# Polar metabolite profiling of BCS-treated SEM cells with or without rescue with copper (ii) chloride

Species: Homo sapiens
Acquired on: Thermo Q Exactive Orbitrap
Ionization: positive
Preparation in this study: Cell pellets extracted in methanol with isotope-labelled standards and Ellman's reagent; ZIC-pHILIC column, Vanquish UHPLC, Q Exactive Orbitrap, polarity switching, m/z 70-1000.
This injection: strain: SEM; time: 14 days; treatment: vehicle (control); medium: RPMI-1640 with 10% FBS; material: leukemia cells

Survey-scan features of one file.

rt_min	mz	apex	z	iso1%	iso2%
9.43	104.071	3.7e6	1	3	-
9.43	190.071	9.9e5	-	-	-
9.45	118.086	2.2e6	-	-	-
9.48	333.085	5.0e6	1	12	-
9.48	361.182	8.4e5	1	13	-
9.50	102.055	9.8e6	-	-	-
9.52	355.067	1.1e6	-	-	-
9.55	84.044	1.7e7	1	4	-
9.55	76.039	1.7e6	-	-	-
9.55	171.076	1.7e6	1	11	-
9.55	149.057	1.4e6	-	-	-
9.55	145.097	1.0e6	-	-	-
9.55	192.024	9.5e5	-	-	-
9.55	317.082	8.3e5	1	20	-
9.55	252.108	8.0e5	-	-	-
9.57	148.060	3.5e8	1	6	1
9.57	130.050	1.4e8	1	5	-
9.57	212.095	2.1e7	1	7	4
9.57	102.055	1.4e7	1	4	-
9.57	154.074	8.8e6	-	-	-
9.57	106.050	3.1e6	-	-	-
9.57	136.064	2.6e6	-	-	-
9.57	170.042	2.0e6	-	-	-
9.57	131.034	1.5e6	-	-	-
9.60	84.044	1.6e7	1	5	-
9.60	216.063	2.7e6	1	8	-
9.60	238.045	1.2e6	-	-	-
9.60	110.057	1.2e6	-	-	-
9.62	340.026	1.3e6	-	-	-
9.65	125.000	2.7e6	-	-	-
9.65	136.064	1.5e6	-	-	-
9.67	206.055	6.7e6	-	-	-
9.67	222.029	1.4e6	-	-	-
9.67	102.128	8.7e5	-	-	-
9.70	395.159	2.8e6	1	14	-
9.70	122.096	1.3e6	1	15	-
9.70	339.106	8.7e5	-	-	-
9.70	98.984	8.7e5	-	-	-
9.72	184.073	6.3e8	1	6	1
9.72	125.000	4.0e6	-	-	-
9.72	185.070	2.1e6	-	-	-
9.75	367.137	1.3e8	1	11	2
9.75	427.104	8.2e6	1	16	4
9.75	389.120	2.3e6	1	14	-
9.75	550.206	1.4e6	1	19	-
9.77	184.084	1.9e6	-	-	-
9.80	184.080	4.4e6	-	-	-
9.80	242.126	1.7e6	-	-	-
9.82	176.103	1.4e6	-	-	-
9.85	262.050	2.0e7	1	3	1
9.85	159.076	1.2e6	-	-	-
9.87	134.045	2.4e6	1	8	-
9.87	710.112	9.2e5	1	24	16
9.90	399.142	5.6e6	1	16	4
9.90	688.128	5.6e6	1	25	11
9.90	139.055	1.5e6	-	-	-
9.90	691.132	8.1e5	-	-	-
9.97	505.069	1.0e8	1	20	8
9.97	508.071	1.1e7	1	17	9
9.97	306.074	4.2e6	1	11	5
9.97	173.021	2.8e6	1	3	-
9.99	527.051	2.7e6	1	22	9
9.99	475.094	2.4e6	1	19	7
9.99	98.984	1.2e6	-	-	-
10.07	130.050	4.0e6	-	-	-
10.07	131.118	2.3e6	1	7	-
10.07	144.982	1.4e6	-	-	-
10.09	114.091	1.8e6	1	8	-
10.14	166.071	2.6e7	1	5	1
10.14	210.061	1.4e6	1	6	6
10.14	245.113	8.6e5	1	10	-
10.17	192.050	9.5e5	-	-	-
10.19	428.035	4.0e6	1	10	-
10.24	608.088	5.6e6	1	18	5
10.24	340.026	1.7e6	1	11	6
10.24	138.055	1.3e6	1	8	-
10.26	204.087	2.7e6	1	8	-
10.26	630.067	1.2e6	1	23	8
10.31	189.196	2.9e6	-	-	-
10.31	88.112	1.9e6	-	-	-
10.31	102.128	1.1e6	-	-	-
10.34	128.143	9.0e5	-	-	-
10.39	249.045	2.0e6	-	-	-
10.41	275.087	8.3e5	1	12	-
10.44	149.023	2.3e6	-	-	-
10.54	263.124	2.5e6	1	10	-
10.64	335.073	1.0e6	1	9	-
10.69	203.053	8.0e6	1	6	1
10.69	149.023	2.4e6	-	-	-
10.69	244.079	1.2e6	1	9	-
10.69	234.077	1.0e6	1	8	-
11.00	261.072	9.5e5	1	9	-
11.02	231.011	1.2e6	1	7	-
11.12	584.087	1.6e6	1	18	5
11.12	737.990	7.4e5	1	32	20
11.14	212.095	1.4e7	1	8	4
11.14	405.008	2.6e6	1	10	3
11.14	149.023	2.5e6	-	-	-
11.14	291.130	1.9e6	1	11	-
11.14	422.035	8.6e5	1	10	-
